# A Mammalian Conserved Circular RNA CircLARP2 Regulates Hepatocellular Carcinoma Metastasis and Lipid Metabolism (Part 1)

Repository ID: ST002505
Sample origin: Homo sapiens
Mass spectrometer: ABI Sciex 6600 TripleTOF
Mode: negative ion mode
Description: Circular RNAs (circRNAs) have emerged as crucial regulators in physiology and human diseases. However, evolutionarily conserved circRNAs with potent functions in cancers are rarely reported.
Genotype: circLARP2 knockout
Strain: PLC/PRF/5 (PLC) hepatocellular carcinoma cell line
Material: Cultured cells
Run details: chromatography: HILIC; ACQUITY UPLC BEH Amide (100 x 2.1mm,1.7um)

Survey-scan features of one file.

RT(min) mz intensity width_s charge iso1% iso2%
8.18 1692.045 2.3e5 4 - - -
8.18 1061.484 2.3e5 6 1 107 -
8.18 922.487 2.2e5 8 - - -
8.18 895.537 1.9e5 12 1 61 -
8.18 1605.024 1.5e5 4 - - -
8.18 1015.453 1.4e5 8 - - -
8.18 813.498 1.0e5 5 - - -
8.18 808.550 9.7e4 7 - - -
8.20 901.510 1.1e6 8 1 44 17
8.20 734.480 7.1e5 7 1 57 16
8.20 866.519 4.1e5 6 - - -
8.20 1055.467 2.9e5 6 - - -
8.20 820.518 2.5e5 10 - - -
8.20 1716.045 2.1e5 4 1 96 -
8.20 915.480 1.9e5 6 1 61 -
8.20 1095.683 1.8e5 4 - - -
8.20 739.516 1.7e5 4 - - -
8.21 758.543 4.7e5 6 1 39 -
8.21 969.498 2.8e5 9 1 46 -
8.21 712.539 2.5e5 6 1 54 -
8.21 917.479 2.4e5 7 - - -
8.21 942.498 1.8e5 13 - - -
8.21 963.479 1.7e5 7 - - -
8.23 1742.062 1.8e5 7 - - -
8.23 840.508 1.0e5 20 - - -
8.25 782.558 8.8e5 6 1 49 -
8.25 1587.051 5.8e5 10 1 68 52
8.25 1655.041 2.7e5 5 1 72 -
8.25 1546.037 1.3e5 9 - - -
8.27 552.465 3.4e5 6 - - -
8.27 1681.058 3.4e5 10 - - -
8.27 1368.804 3.2e5 7 1 79 -
8.27 1478.048 3.0e5 6 1 96 -
8.27 693.473 2.5e5 5 - - -
8.27 1718.058 2.0e5 10 1 91 -
8.27 232.932 1.2e5 16 - - -
8.29 874.563 9.2e5 20 1 58 20
8.29 1613.068 8.0e5 10 1 101 54
8.29 1504.063 3.7e5 18 1 79 -
8.29 778.564 3.5e5 9 1 31 -
8.29 967.497 3.0e5 7 1 64 -
8.29 657.500 1.9e5 5 - - -
8.29 796.572 1.2e5 6 - - -
8.29 818.556 1.2e5 21 - - -
8.30 231.932 9.4e5 17 - - -
8.30 1054.656 4.9e5 6 1 49 -
8.30 1081.483 3.9e5 11 1 57 -
8.30 884.024 3.5e5 7 1 50 -
8.30 759.519 3.5e5 4 - - -
8.30 941.495 2.9e5 13 - - -
8.30 311.020 2.3e5 10 - - -
8.30 645.452 2.1e5 16 - - -
8.30 774.931 1.7e5 9 - - -
8.30 634.448 1.4e5 6 - - -
8.30 1617.030 1.4e5 9 - - -
8.30 983.464 1.2e5 12 - - -
8.30 839.508 1.1e5 14 - - -
8.30 1050.442 9.9e4 7 - - -
8.32 1019.513 1.1e6 11 1 57 21
8.32 1013.495 7.7e5 10 1 70 19
8.32 1768.081 7.1e5 6 1 100 58
8.32 1682.059 3.5e5 9 1 53 -
8.32 883.055 3.1e5 6 - - -
8.32 301.932 1.7e5 10 - - -
8.32 997.520 1.4e5 11 - - -
8.32 1749.042 1.3e5 9 - - -
8.32 712.493 1.3e5 7 - - -
8.32 1035.483 1.1e5 9 - - -
8.34 661.531 7.8e5 9 1 39 -
8.34 810.518 3.9e5 19 1 55 -
8.34 1645.045 2.2e5 5 - - -
8.34 1791.064 1.7e5 6 - - -
8.34 638.480 1.6e5 6 - - -
8.34 890.450 1.6e5 13 - - -
8.34 1149.469 1.5e5 6 - - -
8.34 800.472 1.3e5 14 - - -
8.36 828.481 6.3e5 7 1 51 -
8.36 706.505 4.1e5 8 - - -
8.36 789.540 3.2e5 8 1 63 -
8.36 1087.500 3.0e5 12 1 66 -
8.36 708.505 1.7e5 5 - - -
8.37 670.529 7.3e5 7 1 61 -
8.37 806.537 3.0e5 9 - - -
8.37 1287.746 2.8e5 6 1 70 -
8.37 676.495 2.1e5 8 - - -
8.37 896.470 1.7e5 7 - - -
8.37 1490.031 1.7e5 5 1 59 -
8.39 892.535 3.8e5 12 1 68 -
8.39 1086.684 1.6e5 5 - - -
8.39 1573.059 1.5e5 16 - - -
8.39 880.604 1.1e5 4 - - -
8.41 764.502 3.5e5 16 1 61 40
8.41 888.512 1.4e5 9 1 80 -
8.41 377.274 1.2e5 20 - - -
8.41 1241.741 1.1e5 4 - - -
8.41 671.469 1.0e5 17 - - -
8.43 719.490 9.0e5 10 1 42 18
8.43 910.507 8.8e5 11 1 46 14
8.43 821.536 4.6e5 15 - - -
8.43 904.490 4.2e5 16 1 52 -
